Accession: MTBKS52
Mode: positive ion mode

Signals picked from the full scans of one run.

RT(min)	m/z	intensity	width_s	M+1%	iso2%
15.70	143.962	8.0e1	17	-	-
15.70	140.995	6.5e1	15	-	-
15.70	618.593	4.6e1	5	-	-
15.70	616.563	4.0e1	10	-	-
15.70	577.538	3.6e1	10	-	-
15.70	605.574	2.7e1	6	-	-
15.70	656.595	2.4e1	5	-	-
15.70	632.408	1.6e1	4	-	-
15.71	648.636	5.2e1	8	-	-
15.71	630.585	3.8e1	12	-	-
15.71	664.662	3.5e1	3	-	-
15.71	637.630	3.3e1	3	-	-
15.71	495.457	1.6e1	5	-	-
15.72	592.567	6.2e1	3	-	-
15.72	602.559	4.6e1	7	-	-
15.72	429.405	4.6e1	4	-	-
15.72	540.544	4.2e1	5	-	-
15.72	574.525	3.9e1	6	-	-
15.72	591.559	3.6e1	3	-	-
15.72	581.577	3.3e1	9	-	-
15.72	496.476	2.9e1	5	-	-
15.72	103.956	2.3e1	6	-	-
15.72	528.542	2.1e1	5	-	-
15.73	552.539	5.7e1	17	-	-
15.73	650.638	4.3e1	12	-	-
15.73	595.578	3.3e1	6	-	-
15.73	621.607	3.2e1	7	-	-
15.73	660.623	3.2e1	4	-	-
15.74	566.431	4.0e1	3	-	-
15.74	704.685	3.2e1	7	-	-
15.74	245.876	2.7e1	5	-	-
15.74	466.410	1.8e1	5	-	-
15.74	706.706	1.8e1	3	-	-
15.75	690.683	3.1e1	8	-	-
15.75	512.495	3.0e1	5	-	-
15.75	688.670	2.9e1	4	-	-
15.75	648.621	4.7e1	5	-	-
15.75	652.666	3.5e1	9	-	-
15.75	630.596	3.4e1	5	-	-
15.75	663.650	2.5e1	4	-	-
